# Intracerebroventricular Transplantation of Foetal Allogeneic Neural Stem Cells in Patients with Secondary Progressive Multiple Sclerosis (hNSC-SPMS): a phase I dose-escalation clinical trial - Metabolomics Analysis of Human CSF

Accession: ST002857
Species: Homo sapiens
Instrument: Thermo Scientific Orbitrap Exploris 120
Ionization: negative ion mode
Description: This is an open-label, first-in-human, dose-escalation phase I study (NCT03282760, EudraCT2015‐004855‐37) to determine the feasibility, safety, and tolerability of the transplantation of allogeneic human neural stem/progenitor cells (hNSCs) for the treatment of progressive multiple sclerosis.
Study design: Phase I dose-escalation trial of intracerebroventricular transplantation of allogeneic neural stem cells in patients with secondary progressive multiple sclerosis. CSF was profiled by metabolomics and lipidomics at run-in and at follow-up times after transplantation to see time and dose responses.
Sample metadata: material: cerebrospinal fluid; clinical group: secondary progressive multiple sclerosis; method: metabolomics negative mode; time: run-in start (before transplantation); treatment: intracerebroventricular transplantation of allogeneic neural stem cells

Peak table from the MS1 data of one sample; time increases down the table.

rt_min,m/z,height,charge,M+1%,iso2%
2.21,443.069,1.5e5,-,-,-
2.21,403.252,1.3e5,-,-,-
2.21,143.108,1.0e5,-,-,-
2.21,466.310,8.0e4,-,-,-
2.21,194.082,4.4e5,-,-,-
2.21,390.094,3.7e5,-,-,-
2.21,391.091,2.6e5,-,-,-
2.21,450.297,2.1e5,-,-,-
2.21,617.482,1.7e5,-,-,-
2.21,451.077,1.6e5,-,-,-
2.21,361.278,1.6e5,-,-,-
2.21,372.294,1.0e5,-,-,-
2.21,339.236,9.5e4,-,-,-
2.21,523.062,8.9e4,-,-,-
2.21,71.014,8.7e4,-,-,-
2.21,481.302,8.2e4,-,-,-
2.22,411.170,1.1e6,1,13,-
2.22,327.218,8.6e5,1,25,-
2.22,431.338,8.5e5,1,33,-
2.22,313.238,5.7e5,-,-,-
2.22,281.249,1.9e5,-,-,-
2.22,509.261,1.9e5,-,-,-
2.22,869.610,1.7e5,-,-,-
2.22,594.123,1.1e5,-,-,-
2.22,597.368,1.1e5,-,-,-
2.22,207.106,8.8e4,-,-,-
2.22,457.212,8.5e4,-,-,-
2.22,313.096,1.2e6,-,-,-
2.22,255.233,1.1e6,-,-,-
2.22,311.063,6.6e5,-,-,-
2.22,306.197,6.4e5,-,-,-
2.22,465.307,2.5e5,-,-,-
2.22,343.267,1.5e5,-,-,-
2.22,854.591,1.2e5,-,-,-
2.22,701.594,1.1e5,-,-,-
2.22,416.981,1.1e5,-,-,-
2.22,393.313,1.1e5,-,-,-
2.22,163.040,9.9e4,-,-,-
2.22,525.041,7.5e4,-,-,-
2.23,391.019,1.2e6,-,-,-
2.23,453.271,1.1e6,-,-,-
2.23,449.294,8.3e5,-,-,-
2.23,241.181,8.3e5,-,-,-
2.23,283.264,7.7e5,-,-,-
2.23,403.289,5.8e5,1,29,100
2.23,517.046,5.5e5,-,-,-
2.23,451.040,5.1e5,1,24,-
2.23,473.385,4.1e5,-,-,-
2.23,519.043,3.0e5,-,-,-
2.23,284.974,2.7e5,-,-,-
2.23,318.980,2.5e5,-,-,-
2.23,421.309,2.4e5,-,-,-
2.23,405.304,2.3e5,-,-,-
2.23,381.195,1.9e5,-,-,-
2.23,393.105,1.7e5,-,-,-
2.23,463.113,1.4e5,-,-,-
2.23,368.265,1.2e5,-,-,-
2.23,536.381,1.0e5,-,-,-
2.23,611.384,9.8e4,-,-,-
2.23,309.207,8.6e4,-,-,-
2.23,283.155,7.0e5,-,-,-
2.23,463.059,6.8e5,1,25,-
2.23,655.159,5.2e5,-,-,-
2.23,352.202,4.8e5,-,-,-
2.23,403.325,3.9e5,1,27,-
2.23,804.106,3.1e5,-,-,-
2.23,451.291,2.9e5,-,-,-
2.23,377.004,2.6e5,-,-,-
2.23,527.075,2.4e5,-,-,-
2.23,385.260,2.2e5,-,-,-
2.23,822.117,2.1e5,-,-,-
2.23,593.122,2.1e5,-,-,-
2.23,417.268,1.8e5,-,-,-
2.23,363.185,1.5e5,-,-,-
2.23,393.016,1.5e5,-,-,-
2.23,579.358,1.5e5,-,-,-
2.23,806.195,1.4e5,-,-,-
2.23,941.160,1.4e5,-,-,-
2.23,227.004,1.3e5,-,-,-
2.23,335.117,1.3e5,-,-,-
2.23,331.050,1.2e5,-,-,-
2.23,940.163,1.2e5,-,-,-
2.23,413.166,1.1e5,-,-,-
2.23,857.093,1.0e5,-,-,-
2.23,271.228,1.0e5,-,-,-
2.23,594.376,9.5e4,-,-,-
2.23,213.150,9.4e4,-,-,-
2.23,898.153,7.4e4,-,-,-
2.23,375.042,1.4e6,-,-,-
2.23,225.008,9.9e5,-,-,-
2.23,240.023,9.6e5,-,-,-
2.23,311.223,8.9e5,-,-,-
2.23,114.934,5.3e5,-,-,-
2.23,315.254,4.8e5,-,-,-
2.23,669.175,4.2e5,1,47,36
2.23,391.270,3.5e5,-,-,-
2.23,269.212,3.0e5,-,-,-
2.23,805.105,2.7e5,1,46,-
2.23,611.402,2.1e5,-,-,-
2.23,433.012,1.9e5,-,-,-
2.23,226.007,1.6e5,-,-,-
2.23,954.123,1.3e5,-,-,-
2.24,435.082,1.2e6,-,-,-
2.24,417.341,8.4e5,-,-,-
2.24,158.939,6.4e5,-,-,-
2.24,225.150,6.0e5,-,-,-
2.24,392.309,5.4e5,-,-,-
2.24,241.217,1.7e5,-,-,-
2.24,761.150,1.2e5,-,-,-
2.24,653.358,1.2e5,-,-,-
2.24,389.077,1.2e6,-,-,-
2.24,893.156,9.8e5,1,85,68
2.24,226.987,8.0e5,-,-,-
2.24,427.050,4.8e5,-,-,-
2.24,417.322,3.6e5,-,-,-
2.24,136.863,2.6e5,-,-,-
2.24,507.031,1.9e5,-,-,-
2.24,939.162,1.8e5,-,-,-
2.24,342.178,1.7e5,-,-,-
2.24,201.957,8.9e4,-,-,-
2.25,183.139,5.3e5,-,-,-
2.25,331.070,4.1e5,-,-,-
2.25,451.023,3.7e5,-,-,-
2.25,389.040,2.6e5,-,-,-
2.25,166.994,1.8e5,-,-,-
2.25,403.306,1.8e5,-,-,-
2.25,408.269,1.1e5,-,-,-
2.25,225.796,1.1e5,-,-,-
2.25,243.197,5.4e5,-,-,-
2.25,435.046,2.7e5,-,-,-
2.26,443.242,6.5e5,-,-,-
2.26,502.052,5.0e5,-,-,-
2.26,317.055,1.4e6,-,-,-
2.26,167.038,1.3e6,-,-,-
2.26,360.083,1.2e6,-,-,-
2.26,173.025,1.1e6,-,-,-
2.26,361.081,1.1e6,-,-,-
2.26,433.066,9.1e5,-,-,-
2.26,301.041,8.7e5,-,-,-
2.26,126.965,8.5e5,-,-,-
2.26,379.216,6.5e5,-,-,-
2.26,136.863,3.7e5,-,-,-
2.26,391.289,2.6e5,-,-,-
2.27,132.868,1.1e6,-,-,-
2.27,503.048,8.9e5,1,26,-
2.27,302.985,5.1e5,-,-,-
2.27,930.134,4.5e5,-,-,-
2.27,454.274,3.0e5,-,-,-
2.27,275.036,3.0e5,-,-,-
2.27,645.130,2.3e5,-,-,-
2.27,93.018,1.3e6,-,-,-
2.27,501.051,1.2e6,-,-,-
2.27,376.024,4.3e5,-,-,-
2.27,742.540,1.5e5,-,-,-
2.28,803.106,4.7e5,-,-,-
2.28,418.344,1.7e5,-,-,-
2.28,253.217,1.7e5,-,-,-
2.28,226.987,6.5e5,-,-,-
2.28,929.133,6.1e5,-,-,-
2.28,819.595,2.8e5,-,-,-
2.28,426.187,2.3e5,-,-,-
2.28,831.595,1.6e5,-,-,-
2.28,443.141,1.5e5,-,-,-
2.28,453.090,1.0e6,-,-,-
2.28,479.108,7.8e5,-,-,-
2.28,471.080,6.7e5,-,-,-
2.28,509.010,6.5e5,-,-,-
2.28,743.140,6.3e5,-,-,-
2.28,744.140,5.7e5,-,-,-
2.28,581.104,5.2e5,-,-,-
2.28,503.069,5.1e5,-,-,-
2.28,80.917,5.0e5,-,-,-
2.28,495.049,3.5e5,-,-,-
2.28,533.352,2.4e5,-,-,-
2.28,136.863,2.3e5,-,-,-
2.28,256.236,1.8e5,-,-,-
2.29,123.902,6.4e5,-,-,-
2.29,793.579,2.6e5,-,-,-
2.29,271.228,8.4e5,-,-,-
2.29,595.102,7.8e5,1,44,-
2.29,505.052,6.0e5,1,32,-
2.29,523.062,5.4e5,1,44,21
2.29,931.131,3.8e5,1,85,-
2.29,842.591,2.6e5,-,-,-
2.29,778.560,2.3e5,1,61,-
2.29,311.063,2.3e5,-,-,-
2.29,817.157,2.2e5,-,-,-
2.29,405.304,1.5e5,-,-,-
2.29,956.151,1.2e5,-,-,-
2.29,223.798,1.1e5,-,-,-
2.30,357.014,6.9e5,1,23,-
2.30,242.038,5.2e5,-,-,-
2.30,301.006,4.8e5,-,-,-
2.30,282.995,4.4e5,-,-,-
2.30,376.074,3.4e5,-,-,-
2.30,255.197,1.7e5,-,-,-
2.30,793.535,1.3e5,-,-,-
2.30,934.128,1.1e5,-,-,-
2.30,403.306,1.0e5,-,-,-
2.30,353.049,1.4e6,-,-,-
